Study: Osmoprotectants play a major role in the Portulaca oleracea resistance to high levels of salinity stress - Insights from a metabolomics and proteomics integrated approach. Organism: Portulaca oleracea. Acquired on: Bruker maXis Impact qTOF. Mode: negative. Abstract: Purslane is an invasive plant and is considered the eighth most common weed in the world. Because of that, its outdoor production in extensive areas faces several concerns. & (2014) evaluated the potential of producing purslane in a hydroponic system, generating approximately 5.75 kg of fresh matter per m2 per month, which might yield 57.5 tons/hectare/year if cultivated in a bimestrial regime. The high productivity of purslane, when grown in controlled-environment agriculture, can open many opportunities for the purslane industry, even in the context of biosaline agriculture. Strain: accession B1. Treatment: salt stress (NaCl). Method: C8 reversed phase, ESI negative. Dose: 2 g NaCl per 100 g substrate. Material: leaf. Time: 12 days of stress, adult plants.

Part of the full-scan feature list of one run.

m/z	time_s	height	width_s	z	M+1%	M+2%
340.2	593	7.6e2	3	-	-	-
691.3	598	1.1e3	3	-	-	-
338.2	600	4.3e3	5	-	-	-
339.2	602	9.1e2	4	-	-	-
163.1	615	8.6e2	4	-	-	-
561.2	618	1.3e3	4	-	-	-
486.3	635	7.9e3	4	1	25	-
235.9	639	6.9e2	3	-	-	-
297.2	650	6.7e2	2	-	-	-
297.2	654	6.4e2	2	-	-	-
116.9	655	8.1e2	3	-	-	-
297.2	658	6.6e2	5	-	-	-
575.2	660	3.1e3	4	1	37	-
175.0	660	7.4e2	14	-	-	-
235.9	666	6.1e2	6	-	-	-
441.2	671	5.6e2	3	-	-	-
357.2	677	1.1e3	5	-	-	-
575.2	677	1.3e3	5	-	-	-
325.2	685	6.0e2	3	-	-	-
235.9	688	6.9e2	13	-	-	-
338.2	689	9.9e2	5	-	-	-
190.9	691	5.4e2	2	-	-	-
175.0	692	5.8e2	3	-	-	-
235.9	693	7.2e2	6	-	-	-
242.2	696	2.8e3	5	-	-	-
235.9	702	8.6e2	12	-	-	-
190.9	706	6.2e2	3	-	-	-
175.0	718	5.8e2	5	-	-	-
311.2	724	6.5e2	2	-	-	-
235.9	725	8.1e2	22	-	-	-
175.0	726	6.6e2	4	-	-	-
190.9	731	1.1e3	5	-	-	-
190.9	738	9.1e2	6	-	-	-
297.2	742	2.1e3	19	-	-	-
190.9	745	7.2e2	3	-	-	-
235.9	748	7.6e2	15	-	-	-
175.0	751	7.1e2	13	-	-	-
190.9	751	6.7e2	3	-	-	-
175.0	755	6.9e2	2	-	-	-
235.9	759	7.8e2	6	-	-	-
175.0	764	6.3e2	5	-	-	-
235.9	765	7.1e2	8	-	-	-
339.2	765	7.8e2	4	-	-	-
190.9	767	7.6e2	14	-	-	-
175.0	771	5.9e2	4	-	-	-
146.9	773	7.7e2	2	-	-	-
146.9	783	5.7e2	2	-	-	-
175.0	783	8.2e2	3	-	-	-
297.2	785	7.2e2	5	-	-	-
190.9	790	7.9e2	16	-	-	-
175.0	791	7.6e2	3	-	-	-
277.1	795	6.9e3	4	1	15	-
389.1	795	1.9e3	5	-	-	-
321.1	796	3.4e4	4	1	16	2
421.1	796	8.4e2	4	-	-	-
297.2	797	6.7e2	4	-	-	-
190.9	799	5.4e2	4	-	-	-
190.9	805	7.2e2	4	-	-	-
190.9	812	8.5e2	8	-	-	-
309.2	813	1.0e3	13	-	-	-
90.9	816	5.4e2	3	-	-	-
411.1	817	7.1e2	2	-	-	-
321.1	817	2.5e4	5	1	15	2
389.1	817	1.6e3	5	-	-	-
277.1	818	1.3e3	6	-	-	-
297.2	824	6.9e2	4	-	-	-
90.9	826	6.2e2	6	-	-	-
312.2	831	3.9e3	29	-	-	-
379.2	833	9.9e2	25	-	-	-
114.9	834	6.9e2	2	-	-	-
311.2	835	1.9e4	28	-	-	-
313.2	838	1.1e3	31	-	-	-
144.9	839	1.5e3	27	-	-	-
115.9	842	4.1e3	17	-	-	-
192.9	843	8.6e2	18	-	-	-
89.0	845	5.8e2	3	-	-	-
216.9	846	6.5e2	4	-	-	-
90.9	849	6.3e2	3	-	-	-
323.1	851	2.3e3	2	-	-	-
427.1	851	9.2e2	6	-	-	-
461.1	852	1.5e3	8	1	48	-
411.1	853	1.3e3	9	-	-	-
389.1	853	1.6e3	7	-	-	-
321.1	854	2.3e5	5	1	16	2
277.1	854	7.4e4	5	1	11	2
665.3	854	2.7e3	4	1	35	-
121.0	854	1.2e3	7	-	-	-
421.1	854	9.6e3	5	1	27	19
90.9	857	7.5e2	3	-	-	-
313.2	860	8.3e2	4	-	-	-
114.9	860	7.9e2	2	-	-	-
216.9	861	7.0e2	3	-	-	-
216.9	867	5.8e2	2	-	-	-
146.9	868	8.3e2	10	-	-	-
313.2	870	7.2e2	19	-	-	-
90.9	872	1.2e3	43	-	-	-
379.2	874	1.1e3	23	-	-	-
326.2	874	5.7e2	3	-	-	-
194.9	878	6.4e2	4	-	-	-
184.9	880	6.9e2	3	-	-	-
326.2	881	7.1e2	2	-	-	-
291.2	881	2.9e3	6	1	24	-
146.9	883	8.3e2	11	-	-	-
379.2	883	6.9e2	5	-	-	-
184.9	883	6.3e2	2	-	-	-
216.9	885	6.8e2	6	-	-	-
353.2	885	8.6e2	10	-	-	-
256.8	887	6.2e2	4	-	-	-
146.9	888	7.2e2	10	-	-	-
184.9	889	6.2e2	8	-	-	-
192.9	890	1.0e3	49	-	-	-
326.2	890	7.2e2	2	-	-	-
256.8	890	6.1e2	3	-	-	-
339.2	894	7.4e3	27	-	-	-
216.9	895	6.6e2	9	-	-	-
277.1	896	2.9e3	8	-	-	-
453.1	900	5.9e2	4	-	-	-
305.2	901	3.5e4	6	1	15	2
373.2	901	4.7e3	7	1	24	-
445.1	901	1.1e3	7	-	-	-
114.9	901	1.0e3	72	-	-	-
261.2	902	6.7e2	4	-	-	-
84.0	903	6.6e2	9	-	-	-
192.9	908	5.8e2	6	-	-	-
100.9	908	8.2e2	5	-	-	-
256.8	908	6.6e2	5	-	-	-
165.0	912	5.4e2	4	-	-	-
184.9	913	7.6e2	15	-	-	-
200.9	914	5.2e2	1	-	-	-
319.2	915	2.3e3	9	1	34	-
299.3	915	1.1e3	4	-	-	-
118.9	917	9.3e2	40	-	-	-
339.2	917	9.5e3	28	-	-	-
116.9	919	2.1e4	95	1	11	-
340.2	920	1.9e3	123	1	30	-
312.2	920	1.1e3	102	-	-	-
160.9	922	5.9e2	2	-	-	-
216.9	922	6.4e2	2	-	-	-
284.8	924	6.8e2	2	-	-	-
200.9	925	7.4e2	3	-	-	-
341.2	928	6.2e2	5	-	-	-
99.9	929	9.7e3	63	-	-	-
505.3	930	5.5e2	2	-	-	-
184.9	930	7.0e2	10	-	-	-
181.0	931	9.1e2	8	-	-	-
100.9	931	1.9e3	5	-	-	-
312.8	932	8.0e2	6	-	-	-
115.9	933	4.5e4	69	-	-	-
200.9	934	8.6e2	19	-	-	-
212.9	935	8.4e2	21	-	-	-
339.2	936	8.3e3	14	-	-	-
341.2	936	5.5e2	4	-	-	-
312.8	937	6.8e2	1	-	-	-
184.9	937	8.2e2	5	-	-	-
144.9	938	8.4e3	69	-	-	-
305.2	941	5.9e2	4	-	-	-
113.9	942	1.9e3	55	-	-	-
160.9	942	7.9e2	31	-	-	-
118.9	942	7.8e2	4	-	-	-
118.9	946	6.7e2	3	-	-	-
455.3	948	1.3e3	4	-	-	-
409.2	948	9.1e2	4	-	-	-
459.3	949	6.5e2	2	-	-	-
379.2	950	6.1e2	5	-	-	-
312.8	950	6.2e2	2	-	-	-
200.9	950	6.1e2	4	-	-	-
145.9	951	1.1e3	77	-	-	-
132.9	951	2.8e3	57	-	-	-
294.2	953	6.4e2	3	-	-	-
103.0	953	6.0e2	5	-	-	-
118.9	954	6.8e2	2	-	-	-
397.2	956	8.3e2	14	-	-	-
379.2	956	6.5e2	7	-	-	-
103.0	956	6.0e2	5	-	-	-
339.2	959	8.4e3	70	-	-	-
121.0	961	5.9e2	5	-	-	-
323.2	962	6.2e2	5	-	-	-
165.0	964	1.1e3	90	-	-	-
103.0	964	5.8e2	5	-	-	-
265.1	965	7.2e2	5	-	-	-
294.2	965	8.8e2	15	-	-	-
379.2	966	7.2e2	3	-	-	-
361.2	966	6.1e2	9	-	-	-
293.2	966	5.3e3	18	-	-	-
421.2	966	2.0e3	18	-	-	-
265.1	968	7.3e2	3	-	-	-
434.3	968	6.6e2	12	-	-	-
323.2	973	8.7e2	14	-	-	-
265.1	973	8.0e2	7	-	-	-
121.0	975	7.8e2	14	-	-	-
321.1	976	4.6e3	47	-	-	-
316.9	978	7.1e2	15	-	-	-
103.0	979	8.3e2	23	-	-	-
367.3	979	9.3e2	5	-	-	-
265.1	979	5.9e2	3	-	-	-
157.0	983	6.5e2	5	-	-	-
407.2	984	1.4e3	26	-	-	-
181.0	984	1.2e3	64	-	-	-
394.2	985	6.3e2	2	-	-	-
434.3	985	6.5e2	2	-	-	-
265.1	986	5.8e2	3	-	-	-
265.1	989	6.5e2	3	-	-	-
322.1	990	1.0e3	110	-	-	-
316.9	991	6.0e2	3	-	-	-
121.0	992	1.1e3	10	-	-	-
379.2	992	9.7e2	28	-	-	-
293.2	993	7.8e2	3	-	-	-
145.9	994	7.2e2	4	-	-	-
434.3	995	4.1e3	3	-	-	-
89.0	995	2.7e3	87	-	-	-
394.2	998	7.0e2	15	-	-	-
100.9	999	1.0e3	3	-	-	-
501.2	1001	8.6e3	6	-	-	-
569.2	1001	1.5e3	10	-	-	-
325.2	1002	3.0e4	18	-	-	-
84.0	1003	1.3e3	71	-	-	-
433.3	1003	6.9e4	6	1	19	3
506.3	1003	7.6e2	5	-	-	-
293.2	1003	6.0e2	3	-	-	-
491.2	1003	7.9e2	11	-	-	-
117.9	1003	7.9e2	11	-	-	-
100.9	1003	7.8e2	2	-	-	-
501.2	1004	9.4e3	3	1	23	-
121.0	1004	8.6e2	9	-	-	-
517.2	1004	1.7e3	8	-	-	-
325.2	1007	3.5e4	7	1	17	-
265.1	1007	1.2e3	13	-	-	-
103.0	1008	5.6e2	2	-	-	-
327.2	1008	1.6e3	27	-	-	-
325.2	1011	3.3e4	8	-	-	-
100.9	1011	8.8e2	9	-	-	-
393.2	1012	5.3e3	14	-	-	-
297.2	1013	2.0e3	73	-	-	-
117.9	1014	7.7e2	2	-	-	-
394.2	1015	1.2e3	18	-	-	-
461.2	1015	8.6e2	10	-	-	-
384.9	1015	2.1e3	6	-	-	-
306.9	1015	6.7e2	2	-	-	-
452.9	1016	9.5e2	5	-	-	-
520.9	1016	6.0e2	3	-	-	-
249.0	1016	6.0e3	11	-	-	-
316.9	1016	4.6e3	7	-	-	-
181.0	1017	3.1e3	12	-	-	-
100.9	1017	6.4e2	2	-	-	-
400.9	1018	1.8e3	8	-	-	-
468.9	1019	8.6e2	8	-	-	-
552.9	1019	6.4e2	2	-	-	-
157.0	1019	8.7e2	11	-	-	-
332.9	1019	2.8e3	7	-	-	-
113.0	1020	1.7e4	12	-	-	-
432.9	1020	8.6e2	3	-	-	-
264.9	1021	3.3e3	7	-	-	-
348.9	1021	2.2e3	5	-	-	-
416.9	1021	1.5e3	5	-	-	-
364.9	1021	1.3e3	3	-	-	-
297.1	1021	1.3e3	3	-	-	-
434.3	1021	5.2e2	2	-	-	-
280.9	1021	1.7e3	5	-	-	-
103.0	1021	1.2e3	12	-	-	-
484.9	1021	1.0e3	5	-	-	-
129.0	1022	3.1e3	5	-	-	-
254.9	1022	5.9e2	2	-	-	-
212.9	1022	5.7e2	2	-	-	-
196.9	1022	1.3e3	7	-	-	-
84.0	1023	9.7e2	10	-	-	-
113.9	1023	6.0e2	1	-	-	-
130.0	1024	1.8e3	12	-	-	-
277.1	1024	9.8e2	5	-	-	-
333.1	1024	1.5e3	3	-	-	-
409.1	1024	1.5e3	5	-	-	-
322.1	1024	6.2e2	3	-	-	-
407.2	1024	8.1e2	2	-	-	-
410.2	1024	6.7e2	2	-	-	-
325.2	1025	3.8e4	3	-	-	-
265.1	1025	1.2e4	3	1	13	-
311.2	1025	5.3e3	3	1	19	-
339.2	1025	5.0e3	3	1	27	-
297.1	1025	3.3e3	2	-	-	-
145.9	1025	5.8e2	5	-	-	-
231.9	1025	1.6e3	1	-	-	-
187.9	1025	1.3e3	3	-	-	-
90.9	1026	3.2e3	2	-	-	-
330.8	1026	1.5e3	2	-	-	-
182.9	1026	1.0e3	11	-	-	-
323.9	1026	9.7e2	2	-	-	-
92.9	1026	9.6e2	2	-	-	-
340.9	1026	6.8e3	2	-	-	-
342.9	1026	5.3e3	2	-	-	-
192.9	1026	4.4e3	2	-	-	-
344.9	1026	2.0e3	2	-	-	-
146.9	1026	1.9e3	4	-	-	-
194.9	1026	1.7e3	2	-	-	-
488.8	1026	1.1e3	1	-	-	-
337.9	1026	1.1e3	2	-	-	-
322.9	1026	1.0e3	2	-	-	-
175.0	1026	1.5e3	3	-	-	-
189.9	1026	1.2e3	2	-	-	-
179.0	1026	9.7e2	3	-	-	-
235.9	1026	7.6e2	5	-	-	-
338.9	1027	1.4e3	4	-	-	-
123.9	1029	6.7e2	5	-	-	-
328.8	1031	6.4e2	4	-	-	-
170.9	1031	1.2e3	5	-	-	-
197.9	1032	6.9e2	5	-	-	-
326.8	1033	1.1e3	10	-	-	-
317.9	1034	7.3e2	3	-	-	-
102.9	1035	1.3e3	11	-	-	-
262.9	1035	5.9e2	3	-	-	-
190.9	1035	5.0e3	11	-	-	-
336.9	1035	2.2e3	8	-	-	-
498.8	1035	1.1e3	5	-	-	-
453.8	1035	6.4e2	3	-	-	-
146.9	1036	2.8e3	10	-	-	-
235.9	1036	1.2e3	5	-	-	-
171.9	1036	1.1e3	9	-	-	-
103.9	1036	1.2e3	8	-	-	-
172.9	1038	8.4e2	2	-	-	-
123.9	1038	7.1e2	4	-	-	-
160.8	1038	1.8e3	2	-	-	-
162.8	1038	1.7e3	2	-	-	-
197.8	1038	1.4e3	3	-	-	-
195.8	1038	1.2e3	1	-	-	-
207.9	1038	1.0e3	8	-	-	-
205.8	1038	9.4e2	2	-	-	-
163.8	1038	8.8e2	1	-	-	-
157.9	1038	1.1e3	3	-	-	-
125.9	1038	9.8e2	3	-	-	-
170.9	1038	9.5e2	4	-	-	-
159.9	1038	9.2e2	2	-	-	-
215.9	1038	8.1e2	3	-	-	-
161.8	1038	7.8e2	1	-	-	-
217.9	1038	5.9e2	3	-	-	-
116.9	1041	6.5e3	4	-	-	-
144.9	1042	1.8e3	4	-	-	-
115.9	1042	2.0e3	3	-	-	-
117.9	1042	8.4e2	4	-	-	-
225.9	1042	7.0e2	10	-	-	-
262.9	1043	9.8e2	23	-	-	-
453.8	1045	8.2e2	6	-	-	-
207.0	1046	6.7e2	2	-	-	-
498.8	1046	1.7e3	20	-	-	-
326.8	1048	1.2e3	15	-	-	-
317.9	1048	7.2e2	10	-	-	-
307.9	1048	2.0e3	29	-	-	-
469.8	1048	1.1e3	23	-	-	-
190.9	1049	4.9e3	28	-	-	-
336.9	1049	2.9e3	20	-	-	-
352.9	1051	2.2e3	22	-	-	-
235.9	1051	2.2e3	43	-	-	-
225.9	1052	7.0e2	3	-	-	-
171.9	1054	9.6e2	16	-	-	-
116.9	1054	6.6e2	3	-	-	-
453.8	1055	9.3e2	13	-	-	-
326.8	1061	6.7e2	4	-	-	-
225.9	1062	6.0e2	2	-	-	-
102.9	1065	7.9e2	7	-	-	-
469.8	1069	6.4e2	3	-	-	-
103.9	1072	6.7e2	4	-	-	-
207.0	1080	7.0e2	11	-	-	-
180.9	1085	7.0e2	6	-	-	-
180.9	1092	6.5e2	4	-	-	-
207.0	1093	7.6e2	6	-	-	-
207.0	1101	7.6e2	3	-	-	-
146.9	1124	6.1e2	2	-	-	-
207.0	1126	6.2e2	3	-	-	-
235.9	1135	9.2e2	13	-	-	-
190.9	1139	8.0e2	10	-	-	-
235.9	1147	7.6e2	3	-	-	-
190.9	1151	6.4e2	7	-	-	-
235.9	1155	6.6e2	6	-	-	-
113.0	1157	5.8e2	2	-	-	-
235.9	1164	6.8e2	2	-	-	-
190.9	1166	5.3e2	4	-	-	-
190.9	1172	5.8e2	2	-	-	-
